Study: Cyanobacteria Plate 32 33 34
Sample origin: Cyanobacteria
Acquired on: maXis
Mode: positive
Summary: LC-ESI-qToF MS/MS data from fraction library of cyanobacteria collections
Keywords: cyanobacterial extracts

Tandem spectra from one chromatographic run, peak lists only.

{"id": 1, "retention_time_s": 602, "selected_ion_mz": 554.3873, "ions": [[159.116,6],[160.080,9],[165.114,6],[172.115,8],[216.141,100],[217.144,14],[218.141,9],[277.213,7],[551.284,10],[554.390,9]]}

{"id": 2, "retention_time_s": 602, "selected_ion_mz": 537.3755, "ions": [[495.294,3],[537.374,100]]}

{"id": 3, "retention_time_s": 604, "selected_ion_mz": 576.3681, "ions": [[216.140,6],[218.135,3],[240.082,4],[275.120,4],[361.234,23],[361.301,6],[362.237,15],[387.251,20],[388.253,6],[574.379,3],[576.370,100]]}

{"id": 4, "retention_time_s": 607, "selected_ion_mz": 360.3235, "ions": [[105.069,12],[360.324,100]]}

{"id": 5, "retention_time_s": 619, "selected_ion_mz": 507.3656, "ions": [[429.377,2],[463.379,3],[467.333,1],[507.366,100]]}

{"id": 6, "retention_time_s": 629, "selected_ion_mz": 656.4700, "ions": [[97.011,17],[117.068,11],[121.103,8],[140.056,8],[143.087,10],[177.100,9],[344.203,16],[345.213,10],[358.221,30],[376.229,100],[377.233,21],[378.234,10],[502.350,10],[607.408,8],[638.460,8],[639.468,9],[654.446,14],[656.471,100]]}

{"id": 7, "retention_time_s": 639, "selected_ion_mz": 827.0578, "ions": [[117.091,40],[161.118,40],[175.132,31],[233.174,25],[563.373,26],[607.401,34],[627.416,24],[665.446,32],[679.462,27],[709.468,26],[723.487,39],[767.510,28],[781.525,38],[823.558,33],[824.331,30],[824.581,33],[825.319,50],[827.060,100]]}

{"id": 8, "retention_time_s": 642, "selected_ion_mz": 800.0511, "ions": [[117.092,72],[161.117,50],[175.132,77],[233.173,45],[447.294,51],[505.334,70],[549.362,62],[563.374,71],[607.402,83],[621.416,83],[651.423,55],[665.445,100],[679.460,58],[723.487,67],[724.490,47],[737.497,77],[781.527,99],[800.050,71]]}

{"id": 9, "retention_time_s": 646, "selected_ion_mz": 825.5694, "ions": [[117.092,53],[173.118,36],[175.133,39],[219.159,30],[505.335,38],[563.381,31],[607.400,75],[608.411,37],[621.420,35],[651.425,32],[665.449,46],[666.451,30],[723.487,36],[737.497,40],[781.526,46],[795.537,31],[823.559,32],[825.570,100]]}

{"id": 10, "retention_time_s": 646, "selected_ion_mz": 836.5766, "ions": [[117.091,38],[161.116,33],[173.117,35],[175.133,39],[186.125,47],[389.249,31],[433.276,33],[505.336,38],[607.406,46],[621.415,36],[665.439,45],[679.458,32],[709.466,42],[723.483,72],[737.508,33],[781.529,41],[825.557,41],[836.576,100]]}

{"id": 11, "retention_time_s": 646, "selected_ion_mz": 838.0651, "ions": [[115.075,15],[117.092,16],[173.116,15],[175.133,21],[233.173,15],[375.236,13],[447.292,20],[511.339,18],[549.362,13],[563.374,19],[607.399,18],[665.443,16],[723.491,29],[795.542,13],[835.335,27],[835.588,24],[836.326,31],[838.064,100]]}

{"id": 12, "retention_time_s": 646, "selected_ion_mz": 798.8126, "ions": [[115.075,59],[117.091,98],[175.133,97],[233.174,88],[447.293,83],[505.333,82],[533.346,53],[549.359,66],[563.372,62],[607.404,92],[621.419,90],[665.443,67],[679.461,57],[723.487,100],[724.480,52],[781.528,90],[782.530,54],[798.817,59]]}

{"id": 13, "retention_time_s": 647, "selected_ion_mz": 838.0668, "ions": [[117.091,36],[161.116,41],[219.156,32],[505.335,28],[549.363,38],[607.402,29],[621.419,32],[665.445,37],[679.459,30],[723.482,41],[737.500,36],[767.513,30],[781.532,34],[835.345,44],[835.593,44],[835.839,27],[836.327,64],[838.067,100]]}

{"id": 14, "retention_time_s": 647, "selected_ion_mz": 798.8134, "ions": [[115.074,43],[117.091,68],[173.117,42],[175.133,100],[233.174,62],[389.252,47],[460.295,49],[505.333,54],[549.363,51],[607.402,60],[621.415,47],[651.434,45],[665.440,64],[679.460,70],[723.488,40],[737.499,56],[781.526,63],[798.811,53]]}

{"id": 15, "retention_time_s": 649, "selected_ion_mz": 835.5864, "ions": [[115.074,69],[117.091,100],[161.117,42],[175.132,54],[389.250,53],[491.316,46],[505.333,45],[549.359,51],[593.385,44],[607.404,76],[665.445,61],[679.455,46],[723.483,55],[737.502,57],[767.513,41],[781.529,42],[831.589,38],[835.592,53]]}

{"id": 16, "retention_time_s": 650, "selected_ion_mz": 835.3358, "ions": [[115.076,88],[161.116,70],[173.117,75],[175.132,73],[179.117,61],[447.293,64],[491.322,69],[563.378,61],[607.400,100],[621.413,78],[651.428,81],[665.448,67],[679.462,68],[723.484,77],[767.515,64],[825.555,78],[832.319,66],[835.339,87]]}

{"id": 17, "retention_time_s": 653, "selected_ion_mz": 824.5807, "ions": [[117.090,98],[161.116,64],[175.134,79],[233.175,53],[505.335,73],[549.360,83],[563.377,77],[593.388,54],[607.404,87],[621.419,72],[665.446,75],[679.459,63],[723.486,92],[737.497,66],[781.529,100],[821.564,57],[822.063,55],[824.585,83]]}

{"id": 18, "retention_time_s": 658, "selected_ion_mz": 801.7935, "ions": [[173.118,29],[175.132,38],[505.337,44],[511.334,31],[549.364,30],[563.380,37],[607.404,29],[665.445,36],[679.458,51],[723.485,39],[737.501,40],[767.510,30],[781.530,28],[795.545,35],[799.315,30],[799.803,34],[800.060,80],[801.794,100]]}

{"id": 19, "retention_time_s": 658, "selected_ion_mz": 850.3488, "ions": [[115.075,44],[117.091,68],[175.134,69],[219.159,46],[233.173,48],[549.361,58],[607.403,46],[621.421,44],[665.444,54],[723.488,49],[737.499,42],[767.517,42],[781.531,55],[847.589,65],[847.844,45],[848.093,40],[848.576,43],[848.831,100]]}

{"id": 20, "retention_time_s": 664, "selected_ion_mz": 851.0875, "ions": [[117.092,44],[147.104,44],[173.118,47],[175.135,68],[447.294,40],[549.360,62],[607.404,54],[621.415,53],[665.444,48],[767.513,49],[825.555,53],[838.063,40],[848.577,61],[848.830,83],[849.073,100],[849.331,86],[849.573,55],[851.094,80]]}

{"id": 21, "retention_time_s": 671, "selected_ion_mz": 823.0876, "ions": [[115.075,65],[117.091,100],[173.117,57],[175.132,75],[389.253,48],[447.293,50],[505.335,76],[549.361,79],[563.377,47],[607.403,71],[621.419,52],[651.434,55],[665.445,53],[679.464,56],[709.471,40],[723.486,64],[781.528,59],[821.556,46]]}

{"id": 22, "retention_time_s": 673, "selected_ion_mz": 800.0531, "ions": [[115.075,51],[117.092,46],[173.117,52],[175.133,71],[186.122,50],[389.248,42],[447.293,40],[505.336,66],[549.362,62],[563.376,61],[607.402,73],[621.418,62],[665.444,42],[679.460,70],[723.489,44],[781.534,52],[795.545,56],[800.051,100]]}

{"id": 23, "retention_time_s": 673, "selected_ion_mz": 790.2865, "ions": [[117.091,54],[124.087,73],[157.120,49],[233.172,59],[389.249,41],[505.333,77],[549.361,62],[563.374,72],[607.402,53],[621.418,56],[665.445,67],[679.456,61],[723.484,74],[737.502,45],[781.526,68],[786.780,42],[787.528,60],[790.285,100]]}

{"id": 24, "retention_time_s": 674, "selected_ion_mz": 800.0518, "ions": [[117.090,52],[175.132,60],[447.293,58],[491.318,59],[505.336,79],[549.364,76],[563.377,72],[607.402,55],[621.416,94],[665.445,71],[679.460,75],[723.484,74],[737.500,62],[767.510,62],[781.526,72],[795.546,43],[796.544,49],[800.055,100]]}

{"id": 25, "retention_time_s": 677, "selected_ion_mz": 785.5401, "ions": [[124.087,100],[161.117,11],[173.121,10],[175.131,17],[213.147,9],[389.247,14],[447.291,16],[491.314,11],[505.333,12],[518.349,10],[563.375,11],[607.402,20],[621.416,20],[622.423,11],[665.440,9],[679.463,9],[723.487,19],[781.527,15]]}

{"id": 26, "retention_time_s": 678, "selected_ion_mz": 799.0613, "ions": [[117.091,47],[175.133,59],[186.123,63],[447.292,52],[491.321,90],[549.359,66],[563.376,60],[607.403,59],[621.418,64],[622.421,45],[651.420,48],[665.442,84],[679.456,74],[723.483,66],[767.512,46],[781.523,100],[794.807,49],[797.544,63]]}

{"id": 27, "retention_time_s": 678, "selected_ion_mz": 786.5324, "ions": [[115.073,14],[117.090,10],[124.087,100],[175.132,14],[431.280,13],[482.322,10],[491.318,11],[505.331,15],[547.365,12],[563.375,19],[607.397,14],[621.419,29],[665.439,12],[679.465,13],[723.484,11],[737.502,11],[781.527,18],[786.531,10]]}

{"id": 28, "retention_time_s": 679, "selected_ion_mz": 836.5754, "ions": [[115.075,44],[117.091,34],[161.117,26],[175.133,52],[233.173,27],[447.294,34],[491.322,28],[505.335,39],[549.362,42],[563.375,61],[607.403,46],[621.417,36],[651.424,58],[665.445,32],[679.461,37],[709.469,36],[723.487,59],[836.576,100]]}

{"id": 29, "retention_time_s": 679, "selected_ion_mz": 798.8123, "ions": [[117.090,73],[161.118,45],[175.133,56],[233.176,57],[389.253,51],[447.295,79],[482.314,43],[489.317,48],[549.359,50],[569.376,53],[607.404,70],[621.417,100],[665.449,73],[679.458,56],[723.482,66],[737.498,54],[767.511,44],[798.809,69]]}

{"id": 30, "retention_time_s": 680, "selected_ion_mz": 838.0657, "ions": [[117.090,31],[161.118,22],[175.132,14],[389.253,15],[447.287,19],[453.293,15],[505.337,19],[591.889,16],[593.380,16],[679.458,16],[709.471,14],[737.514,15],[781.526,19],[835.582,23],[835.835,14],[836.087,14],[836.328,24],[838.065,100]]}

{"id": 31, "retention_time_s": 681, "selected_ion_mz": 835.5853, "ions": [[115.076,69],[117.090,93],[157.122,52],[161.118,51],[175.133,74],[219.158,46],[233.172,72],[505.332,84],[549.360,65],[607.401,64],[621.414,54],[651.431,56],[665.442,75],[709.466,87],[723.483,74],[767.511,58],[781.528,54],[835.590,100]]}

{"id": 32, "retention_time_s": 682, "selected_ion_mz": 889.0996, "ions": [[161.116,15],[233.175,13],[591.259,64],[592.261,21],[593.267,14],[609.272,27],[665.441,15],[723.487,14],[767.513,13],[811.530,14],[883.596,14],[886.109,15],[886.369,20],[886.632,19],[886.877,17],[887.368,22],[887.570,73],[889.103,100]]}

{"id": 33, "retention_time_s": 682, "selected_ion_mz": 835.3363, "ions": [[115.075,60],[117.091,56],[175.131,100],[447.290,61],[505.337,62],[549.364,66],[563.375,61],[591.384,53],[607.406,53],[651.433,42],[665.443,60],[666.443,56],[709.472,49],[723.492,57],[767.512,54],[781.538,60],[825.553,49],[835.340,69]]}

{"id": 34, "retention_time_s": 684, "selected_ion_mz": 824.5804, "ions": [[115.075,40],[117.091,61],[161.115,40],[175.133,41],[447.294,43],[505.335,49],[549.359,63],[563.375,62],[607.404,64],[621.419,72],[665.445,74],[709.472,47],[723.488,42],[724.492,40],[737.505,37],[781.527,50],[821.565,37],[824.583,100]]}

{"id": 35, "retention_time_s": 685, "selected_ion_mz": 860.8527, "ions": [[117.091,53],[157.123,39],[161.118,48],[175.133,50],[219.156,41],[549.355,38],[563.376,55],[607.402,74],[621.421,69],[665.447,64],[679.460,50],[709.473,52],[723.488,75],[737.497,40],[767.511,65],[781.521,53],[826.560,40],[860.857,100]]}

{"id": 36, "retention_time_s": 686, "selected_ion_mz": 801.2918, "ions": [[115.075,14],[433.277,16],[447.290,15],[505.329,24],[511.835,15],[518.340,15],[563.374,18],[607.405,17],[621.417,15],[622.418,13],[651.423,15],[665.448,15],[679.457,21],[723.485,12],[737.508,16],[781.523,18],[796.544,12],[801.289,100]]}

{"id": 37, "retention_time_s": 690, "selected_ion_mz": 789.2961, "ions": [[115.077,42],[117.091,71],[173.117,48],[175.134,38],[394.404,55],[453.291,45],[505.336,46],[549.367,35],[563.376,49],[621.415,58],[679.459,47],[738.498,40],[781.530,48],[786.539,42],[786.781,40],[787.031,50],[787.282,36],[789.292,100]]}

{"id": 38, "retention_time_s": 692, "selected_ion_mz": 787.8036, "ions": [[115.074,48],[313.193,47],[402.255,43],[431.275,60],[447.294,44],[505.335,60],[549.354,67],[563.381,74],[576.379,52],[607.402,62],[621.418,95],[665.443,100],[679.457,68],[680.466,46],[723.488,94],[781.514,57],[782.537,44],[787.811,51]]}

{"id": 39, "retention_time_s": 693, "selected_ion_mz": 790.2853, "ions": [[117.092,17],[233.173,16],[313.200,17],[389.248,20],[505.334,26],[546.355,15],[563.371,16],[607.403,28],[621.414,27],[622.422,14],[665.440,31],[666.447,18],[679.468,18],[723.485,33],[781.525,20],[786.788,17],[787.290,14],[790.285,100]]}

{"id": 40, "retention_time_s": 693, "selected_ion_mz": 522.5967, "ions": [[270.314,15],[522.597,100]]}

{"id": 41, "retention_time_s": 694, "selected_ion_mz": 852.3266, "ions": [[115.075,22],[117.092,31],[161.117,22],[549.361,32],[607.404,22],[665.443,27],[709.471,18],[767.507,26],[781.528,18],[825.562,18],[837.818,22],[838.068,24],[848.822,18],[849.074,22],[849.323,20],[849.589,21],[849.850,18],[852.324,100]]}

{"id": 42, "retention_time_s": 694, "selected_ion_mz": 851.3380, "ions": [[115.075,50],[389.252,47],[447.292,43],[505.335,48],[607.401,51],[621.418,40],[651.429,34],[665.445,62],[709.474,39],[781.527,56],[837.562,39],[838.068,51],[848.574,80],[848.820,67],[849.075,74],[849.331,78],[849.584,37],[851.341,100]]}

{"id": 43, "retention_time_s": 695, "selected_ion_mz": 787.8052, "ions": [[117.091,49],[175.131,87],[453.292,42],[491.321,79],[505.333,61],[549.360,65],[563.379,75],[564.385,44],[607.403,41],[621.417,81],[665.439,62],[679.460,67],[723.487,100],[737.506,93],[781.532,97],[785.306,51],[785.538,46],[787.811,72]]}

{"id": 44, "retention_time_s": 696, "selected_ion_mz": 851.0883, "ions": [[115.077,29],[117.090,40],[175.131,30],[389.249,39],[563.376,35],[607.404,48],[621.418,29],[665.445,40],[723.487,52],[825.555,34],[847.581,30],[848.575,45],[848.828,61],[849.073,74],[849.331,30],[849.579,47],[849.586,58],[851.090,100]]}

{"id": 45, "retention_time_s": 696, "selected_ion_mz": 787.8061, "ions": [[115.074,44],[117.089,57],[175.134,54],[233.174,50],[447.294,46],[489.824,44],[491.322,69],[505.337,43],[518.343,75],[549.364,50],[563.377,100],[607.405,91],[621.416,66],[665.444,66],[679.460,93],[723.485,77],[737.498,71],[781.530,47]]}

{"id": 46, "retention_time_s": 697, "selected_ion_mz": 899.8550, "ions": [[115.077,16],[117.092,24],[161.115,16],[549.362,19],[563.375,24],[593.388,16],[607.407,18],[651.429,24],[665.449,32],[679.464,17],[723.490,35],[781.528,18],[863.335,18],[863.591,28],[896.646,16],[897.616,18],[898.139,20],[899.862,100]]}

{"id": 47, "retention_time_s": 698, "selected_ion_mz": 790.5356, "ions": [[115.077,16],[117.091,23],[173.119,20],[233.173,16],[389.250,21],[447.293,21],[505.335,21],[549.357,15],[563.378,18],[621.419,25],[665.444,16],[679.463,21],[680.466,14],[723.479,21],[724.490,14],[781.532,14],[788.794,19],[790.540,100]]}

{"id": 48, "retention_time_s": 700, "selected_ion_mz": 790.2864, "ions": [[117.090,14],[161.119,18],[175.133,36],[431.276,15],[447.293,17],[505.334,17],[563.377,18],[607.401,16],[621.418,17],[665.443,23],[679.465,18],[723.487,17],[737.506,22],[782.527,17],[786.788,18],[787.277,14],[787.565,15],[790.289,100]]}

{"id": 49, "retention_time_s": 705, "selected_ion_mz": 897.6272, "ions": [[115.073,91],[117.090,81],[157.104,60],[161.116,83],[208.138,58],[233.178,95],[433.274,59],[447.294,100],[549.362,60],[563.373,74],[591.392,57],[593.383,71],[621.412,96],[723.483,61],[781.523,93],[825.558,64],[877.867,69],[894.368,71]]}

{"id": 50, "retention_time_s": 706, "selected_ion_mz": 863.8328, "ions": [[115.075,15],[117.091,13],[549.365,15],[563.374,18],[607.403,19],[651.429,13],[665.445,23],[709.469,19],[723.487,15],[724.486,14],[781.534,12],[825.553,13],[826.546,13],[861.104,14],[861.368,20],[861.845,22],[862.092,73],[863.837,100]]}

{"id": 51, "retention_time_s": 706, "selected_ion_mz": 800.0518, "ions": [[175.133,36],[179.114,26],[447.290,37],[505.337,28],[549.361,22],[563.376,23],[607.401,33],[621.416,30],[665.442,31],[679.461,33],[709.474,19],[767.510,24],[781.527,21],[794.821,20],[795.540,31],[795.792,22],[798.034,26],[800.055,100]]}

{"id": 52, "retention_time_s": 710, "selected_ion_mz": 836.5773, "ions": [[117.091,43],[175.135,34],[233.175,27],[389.253,28],[505.338,29],[533.351,27],[607.404,65],[621.421,37],[665.445,32],[680.462,26],[709.467,29],[724.485,26],[737.502,31],[781.527,29],[795.545,42],[815.819,27],[832.568,34],[836.582,100]]}

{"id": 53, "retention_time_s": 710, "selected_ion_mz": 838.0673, "ions": [[161.118,16],[175.133,25],[433.276,15],[447.293,16],[504.332,17],[549.362,18],[607.409,28],[621.423,17],[665.448,24],[679.460,16],[695.457,17],[737.504,21],[825.558,18],[835.341,16],[835.597,18],[836.079,17],[836.332,28],[838.071,100]]}

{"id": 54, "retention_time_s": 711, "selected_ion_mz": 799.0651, "ions": [[117.090,82],[447.298,62],[505.331,65],[518.343,60],[540.363,58],[549.361,88],[550.373,68],[569.374,72],[607.407,100],[621.418,79],[665.442,55],[678.950,56],[679.464,69],[723.489,78],[794.555,58],[795.543,57],[796.045,67],[799.065,80]]}

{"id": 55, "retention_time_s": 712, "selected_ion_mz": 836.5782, "ions": [[103.075,40],[115.077,31],[117.092,35],[175.132,37],[205.141,32],[447.293,34],[549.362,43],[569.380,29],[607.407,43],[621.421,57],[665.444,42],[679.469,42],[723.486,57],[767.517,34],[781.534,35],[816.056,34],[831.085,30],[836.575,100]]}

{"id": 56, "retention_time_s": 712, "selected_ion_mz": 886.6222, "ions": [[117.092,90],[175.134,77],[208.139,58],[233.173,62],[331.215,63],[549.359,64],[593.386,61],[607.403,81],[651.429,61],[665.444,86],[666.450,57],[709.469,70],[723.489,100],[782.538,65],[825.556,69],[884.603,58],[885.108,62],[886.618,81]]}

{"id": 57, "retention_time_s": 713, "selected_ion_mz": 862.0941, "ions": [[117.090,30],[175.134,24],[433.277,26],[447.291,27],[491.320,24],[549.361,32],[563.373,29],[607.401,25],[665.449,38],[679.462,26],[723.489,25],[767.515,30],[781.525,27],[782.534,27],[839.567,24],[859.841,24],[860.087,23],[862.094,100]]}

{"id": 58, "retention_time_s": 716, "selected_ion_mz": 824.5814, "ions": [[115.077,54],[117.091,68],[175.134,62],[447.291,54],[505.334,71],[549.362,61],[563.378,80],[607.403,63],[621.416,71],[651.433,57],[665.443,74],[666.442,60],[679.459,80],[723.488,66],[737.501,53],[781.530,68],[823.047,62],[824.578,100]]}

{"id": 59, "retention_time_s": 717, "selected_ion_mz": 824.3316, "ions": [[175.133,100],[491.315,61],[505.337,65],[549.359,82],[563.373,62],[593.388,51],[607.404,79],[621.419,84],[665.446,93],[666.442,55],[679.459,86],[707.471,49],[723.487,77],[724.490,45],[737.504,57],[781.530,49],[821.570,51],[824.335,87]]}

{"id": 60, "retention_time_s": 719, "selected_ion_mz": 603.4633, "ions": [[119.083,5],[125.059,5],[133.103,5],[147.116,14],[153.057,7],[161.131,7],[168.078,5],[169.085,5],[193.122,5],[202.131,4],[207.103,7],[283.173,4],[315.194,17],[316.199,4],[347.223,100],[348.227,24],[348.315,4],[349.231,4]]}
